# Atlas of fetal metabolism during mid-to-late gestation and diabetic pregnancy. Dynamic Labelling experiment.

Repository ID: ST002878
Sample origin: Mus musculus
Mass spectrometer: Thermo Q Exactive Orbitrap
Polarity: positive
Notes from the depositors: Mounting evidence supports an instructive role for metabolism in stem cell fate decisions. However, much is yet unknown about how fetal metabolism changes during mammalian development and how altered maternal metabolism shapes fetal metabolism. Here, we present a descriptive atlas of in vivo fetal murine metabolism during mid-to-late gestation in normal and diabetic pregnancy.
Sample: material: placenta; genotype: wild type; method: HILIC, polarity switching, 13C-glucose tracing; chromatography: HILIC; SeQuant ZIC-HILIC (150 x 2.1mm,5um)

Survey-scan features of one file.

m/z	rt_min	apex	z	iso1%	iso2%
128.0816	12.70	3.0e3	-	-	-
153.1018	12.70	2.8e3	-	-	-
129.1017	12.76	3.1e4	-	-	-
219.9822	12.76	3.5e3	-	-	-
87.0443	12.76	2.9e3	-	-	-
337.0318	12.87	2.0e4	-	-	-
333.0157	12.87	7.8e3	-	-	-
571.0895	12.87	6.1e3	-	-	-
621.3151	12.87	5.3e3	-	-	-
209.0592	12.87	4.5e3	-	-	-
313.0134	12.87	4.4e3	-	-	-
151.0852	12.87	3.3e3	-	-	-
369.0215	12.87	3.2e3	-	-	-
112.0757	12.92	4.0e4	-	-	-
311.0340	12.92	2.6e4	-	-	-
212.0807	12.92	2.3e4	-	-	-
465.1262	12.92	2.3e4	-	-	-
130.0902	12.92	1.7e4	-	-	-
152.0675	12.92	1.6e4	-	-	-
111.0917	12.92	1.1e4	-	-	-
273.0673	12.92	9.0e3	-	-	-
202.6464	12.92	7.7e3	-	-	-
505.1183	12.92	7.5e3	-	-	-
85.0651	12.92	7.0e3	-	-	-
389.0110	12.92	6.1e3	-	-	-
212.0737	12.92	5.5e3	-	-	-
256.2623	12.92	5.4e3	-	-	-
501.1029	12.92	5.3e3	-	-	-
314.1778	12.92	4.0e3	-	-	-
136.0866	12.92	3.7e3	-	-	-
136.1117	12.92	3.4e3	-	-	-
185.0681	12.97	7.0e4	-	-	-
148.1094	12.97	6.4e4	-	-	-
147.1069	12.97	5.3e4	-	-	-
207.0499	12.97	5.0e4	-	-	-
399.1548	12.97	5.0e4	1	12	-
212.0860	12.97	4.9e4	-	-	-
147.1182	12.97	4.6e4	-	-	-
402.1628	12.97	4.5e4	1	14	-
101.1074	12.97	3.6e4	-	-	-
149.1165	12.97	2.9e4	-	-	-
130.0820	12.97	2.8e4	-	-	-
130.0911	12.97	2.6e4	-	-	-
315.1990	12.97	2.6e4	-	-	-
423.1808	12.97	2.2e4	-	-	-
131.0830	12.97	1.9e4	-	-	-
417.1208	12.97	1.7e4	-	-	-
212.1079	12.97	1.7e4	-	-	-
479.1212	12.97	1.6e4	-	-	-
184.0897	12.97	1.6e4	-	-	-
375.1360	12.97	1.4e4	-	-	-
567.2410	12.97	1.4e4	-	-	-
337.1806	12.97	1.3e4	-	-	-
709.9315	12.97	1.2e4	-	-	-
247.0421	12.97	1.2e4	-	-	-
130.0927	12.97	1.2e4	-	-	-
289.0522	12.97	1.1e4	-	-	-
363.0450	12.97	1.1e4	-	-	-
189.0808	12.97	1.1e4	-	-	-
413.1625	12.97	9.9e3	-	-	-
603.2299	12.97	9.6e3	-	-	-
147.0926	12.97	9.1e3	-	-	-
570.2490	12.97	8.7e3	-	-	-
212.0605	12.97	8.0e3	-	-	-
435.1442	12.97	8.0e3	-	-	-
633.2125	12.97	7.7e3	-	-	-
207.0914	12.97	7.4e3	-	-	-
307.0498	12.97	7.2e3	-	-	-
170.0912	12.97	7.0e3	-	-	-
229.0732	12.97	6.6e3	-	-	-
225.0896	12.97	6.6e3	-	-	-
212.1268	12.97	6.4e3	-	-	-
140.0701	12.97	4.8e3	-	-	-
93.0701	12.97	4.0e3	-	-	-
300.2002	12.97	3.9e3	-	-	-
192.0738	12.97	3.7e3	-	-	-
195.1374	12.97	3.7e3	-	-	-
235.0739	12.97	3.6e3	-	-	-
183.1375	12.97	3.6e3	-	-	-
292.0342	12.97	3.6e3	-	-	-
388.2521	12.97	3.3e3	-	-	-
297.0396	13.03	3.0e4	-	-	-
214.6461	13.03	2.3e4	2	32	-
147.1047	13.03	2.0e4	-	-	-
385.0268	13.03	1.5e4	-	-	-
147.1024	13.03	1.2e4	-	-	-
212.0778	13.03	1.1e4	-	-	-
502.9957	13.03	1.0e4	-	-	-
553.1132	13.03	7.3e3	-	-	-
130.0780	13.03	6.3e3	-	-	-
424.1443	13.03	6.3e3	-	-	-
215.1016	13.03	5.4e3	-	-	-
481.0135	13.03	4.7e3	-	-	-
234.0884	13.03	4.6e3	-	-	-
225.1226	13.03	4.2e3	-	-	-
344.2263	13.03	4.1e3	-	-	-
113.1184	13.03	4.0e3	-	-	-
200.2002	13.03	3.1e3	-	-	-
128.0703	13.09	3.4e4	-	-	-
147.1191	13.09	2.7e4	-	-	-
445.1627	13.09	9.8e3	-	-	-
285.0681	13.09	7.5e3	-	-	-
249.0343	13.09	5.4e3	-	-	-
158.0956	13.09	4.6e3	-	-	-
173.1361	13.09	4.4e3	-	-	-
212.1639	13.09	4.0e3	-	-	-
126.0546	13.09	4.0e3	-	-	-
403.0033	13.14	1.1e4	-	-	-
354.9979	13.14	7.2e3	-	-	-
120.0234	13.20	3.6e4	-	-	-
203.1496	13.20	5.9e3	-	-	-
289.0264	13.20	4.7e3	-	-	-
112.1159	13.25	8.8e3	-	-	-
124.0391	13.25	7.4e3	-	-	-
204.1334	13.25	5.8e3	-	-	-
99.0918	13.25	4.3e3	-	-	-
421.1710	13.25	4.2e3	-	-	-
238.1788	13.25	3.8e3	-	-	-
202.0678	13.25	3.4e3	-	-	-
185.1278	13.31	1.7e4	-	-	-
292.8749	13.31	3.6e3	-	-	-
153.1016	13.31	3.5e3	-	-	-
240.1696	13.31	3.2e3	-	-	-
97.0398	13.31	3.2e3	-	-	-
369.2479	13.36	1.6e4	-	-	-
226.9034	13.36	1.2e4	-	-	-
96.0639	13.36	4.6e3	-	-	-
133.1007	13.36	2.8e3	-	-	-
186.1848	13.36	2.6e3	-	-	-
179.1278	13.41	5.1e4	2	19	-
357.2480	13.41	4.5e4	1	20	-
174.1233	13.41	1.7e4	-	-	-
243.1567	13.41	5.5e3	-	-	-
191.0527	13.41	4.6e3	-	-	-
139.0861	13.41	3.4e3	-	-	-
143.0391	13.47	8.3e4	-	-	-
70.0647	13.47	2.0e4	-	-	-
260.1705	13.47	8.1e3	-	-	-
184.9191	13.47	6.6e3	-	-	-
266.8956	13.47	6.2e3	-	-	-
180.9034	13.47	5.7e3	-	-	-
166.1069	13.47	5.7e3	-	-	-
202.8850	13.47	4.3e3	-	-	-
344.8901	13.47	3.8e3	-	-	-
346.8795	13.47	3.4e3	-	-	-
153.0653	13.47	3.1e3	-	-	-
178.9553	13.47	3.1e3	-	-	-
386.2050	13.53	8.6e4	1	16	-
219.0818	13.53	8.5e4	-	-	-
144.9270	13.53	6.3e4	-	-	-
157.1079	13.53	3.4e4	-	-	-
179.0894	13.53	2.5e4	-	-	-
186.9113	13.53	2.5e4	-	-	-
114.1024	13.53	1.7e4	-	-	-
213.0739	13.53	1.3e4	-	-	-
259.0744	13.53	1.0e4	-	-	-
179.0632	13.53	8.2e3	-	-	-
445.1172	13.53	4.5e3	-	-	-
185.1529	13.53	4.4e3	-	-	-
146.9251	13.53	4.3e3	-	-	-
207.9712	13.53	4.1e3	-	-	-
193.1577	13.53	3.8e3	-	-	-
130.0971	13.58	8.8e4	1	6	-
175.1286	13.58	3.3e4	-	-	-
219.1079	13.58	2.9e4	-	-	-
104.1017	13.58	2.3e4	-	-	-
175.1308	13.58	1.5e4	-	-	-
175.0937	13.58	1.2e4	-	-	-
252.0241	13.58	1.2e4	-	-	-
235.0559	13.58	1.1e4	-	-	-
250.8908	13.58	1.1e4	-	-	-
175.0898	13.58	1.0e4	-	-	-
325.0455	13.58	1.0e4	-	-	-
175.1449	13.58	9.9e3	-	-	-
175.1332	13.58	9.1e3	-	-	-
290.8827	13.58	6.9e3	-	-	-
180.0734	13.58	6.0e3	-	-	-
365.0372	13.58	5.9e3	-	-	-
366.8714	13.58	4.6e3	-	-	-
87.0786	13.58	4.1e3	-	-	-
74.0233	13.58	3.7e3	-	-	-
186.2211	13.58	3.4e3	-	-	-
274.9925	13.58	3.1e3	-	-	-
241.0635	13.63	1.2e4	-	-	-
253.0952	13.63	6.5e3	-	-	-
175.1416	13.63	5.3e3	-	-	-
160.9009	13.63	4.4e3	-	-	-
202.1064	13.63	3.2e3	-	-	-
296.0503	13.69	1.1e4	-	-	-
264.8881	13.69	5.2e3	-	-	-
354.2085	13.69	4.5e3	-	-	-
452.3192	13.69	4.2e3	-	-	-
96.0446	13.69	3.6e3	-	-	-
462.1444	13.75	6.9e3	-	-	-
104.0954	13.80	2.4e4	-	-	-
362.0212	13.80	7.3e3	-	-	-
420.3169	13.80	6.6e3	-	-	-
388.2520	13.80	5.7e3	-	-	-
326.8798	13.80	5.4e3	-	-	-
124.9373	13.80	4.5e3	-	-	-
